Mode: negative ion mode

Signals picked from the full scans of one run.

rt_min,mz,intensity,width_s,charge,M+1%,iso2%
15.89,263.163,2.1e1,9,-,-,-
15.89,815.483,1.3e1,5,-,-,-
15.90,217.850,1.0e1,3,-,-,-
15.91,310.743,1.4e1,6,-,-,-
15.92,113.927,3.2e1,4,-,-,-
15.92,202.861,1.1e1,7,-,-,-
15.96,495.319,8.1e0,3,-,-,-
15.97,499.361,3.4e1,5,-,-,-
15.97,708.475,2.1e1,6,-,-,-
15.97,210.824,1.5e1,4,-,-,-
15.97,555.399,8.7e0,6,-,-,-
15.98,114.933,2.7e1,6,-,-,-
15.98,926.237,1.8e1,5,-,-,-
15.98,102.941,1.7e1,4,-,-,-
15.98,454.344,1.2e1,4,-,-,-
15.99,925.217,2.3e1,8,-,-,-
16.00,681.481,1.6e1,5,-,-,-
16.00,316.778,1.2e1,5,-,-,-
16.01,184.861,2.5e1,4,-,-,-
16.02,325.186,3.4e1,7,-,-,-
16.02,339.201,1.1e1,3,-,-,-
16.02,263.168,2.6e1,12,-,-,-
16.02,481.323,1.6e1,5,-,-,-
16.02,214.857,1.4e1,3,-,-,-
16.02,601.321,1.0e1,5,-,-,-
16.03,197.810,2.4e1,9,-,-,-
16.03,174.864,1.4e1,7,-,-,-
16.03,183.858,1.3e1,4,-,-,-
16.04,120.901,8.7e0,6,-,-,-
16.05,293.174,3.4e1,6,-,-,-
16.05,135.894,1.3e1,8,-,-,-
16.06,184.864,2.8e1,4,-,-,-
16.06,137.890,8.1e0,7,-,-,-
16.08,213.871,6.1e0,3,-,-,-
16.09,272.788,1.8e1,6,-,-,-
16.10,118.925,1.8e1,5,-,-,-
16.10,714.490,6.1e0,7,-,-,-
16.11,255.234,2.8e1,4,-,-,-
16.11,102.935,1.9e1,5,-,-,-
16.11,686.501,1.2e1,12,-,-,-
16.12,925.216,2.8e1,8,-,-,-
16.12,805.623,1.0e1,6,-,-,-
16.13,160.844,2.4e1,18,-,-,-
16.13,714.197,1.3e1,4,-,-,-
16.15,216.849,2.9e1,9,-,-,-
16.15,573.430,1.7e1,6,-,-,-
16.15,479.338,1.3e1,7,-,-,-
16.15,120.900,1.3e1,3,-,-,-
16.16,263.166,2.4e1,4,-,-,-
16.16,135.897,1.6e1,6,-,-,-
16.16,202.848,1.3e1,6,-,-,-
16.17,465.331,2.5e1,4,-,-,-
16.17,495.335,8.1e0,7,-,-,-
16.18,597.405,6.7e0,3,-,-,-
16.19,700.463,6.7e0,4,-,-,-
16.19,452.311,5.1e0,5,-,-,-
16.19,195.811,2.8e1,17,-,-,-
16.19,496.102,6.1e0,4,-,-,-
16.19,654.516,5.1e0,4,-,-,-
16.20,926.220,2.3e1,9,-,-,-
16.20,118.900,1.6e1,6,-,-,-
16.21,485.282,3.0e1,9,-,-,-
16.21,714.177,1.9e1,7,-,-,-
16.21,154.945,1.0e1,4,-,-,-
16.22,406.269,3.2e1,4,-,-,-
16.22,901.661,1.4e1,6,-,-,-
16.22,708.464,1.1e1,4,-,-,-
16.22,120.896,7.1e0,6,-,-,-
16.23,220.816,1.2e1,4,-,-,-
16.23,395.262,1.0e1,4,-,-,-
16.24,339.205,1.2e1,4,-,-,-
16.24,127.870,7.1e0,3,-,-,-
16.24,208.822,1.6e1,6,-,-,-
16.24,202.853,1.3e1,4,-,-,-
16.25,174.863,1.3e1,6,-,-,-
16.25,466.312,8.1e0,5,-,-,-
16.26,486.269,1.3e1,6,-,-,-
16.27,713.178,3.2e1,10,-,-,-
16.27,686.488,2.0e1,5,-,-,-
16.27,709.525,2.0e1,6,-,-,-
16.27,681.531,1.7e1,5,-,-,-
16.27,145.932,1.1e1,5,-,-,-
16.27,452.340,6.4e0,3,-,-,-
16.28,218.827,3.4e1,6,-,-,-
16.28,692.510,1.0e1,5,-,-,-
16.29,223.827,7.1e0,6,-,-,-
16.30,201.855,3.1e1,23,-,-,-
16.30,713.192,2.7e1,7,-,-,-
16.30,655.477,2.3e1,5,-,-,-
16.30,183.853,9.1e0,8,-,-,-
16.30,492.112,7.1e0,5,-,-,-
16.30,182.987,7.1e0,7,-,-,-
16.30,264.165,6.7e0,5,-,-,-
16.30,162.838,2.5e1,6,-,-,-
16.31,184.865,2.7e1,8,-,-,-
16.31,320.778,4.1e0,3,-,-,-
16.32,691.533,1.6e1,4,-,-,-
16.32,220.824,1.6e1,3,-,-,-
16.32,806.601,1.0e1,4,-,-,-
16.32,120.901,8.1e0,5,-,-,-
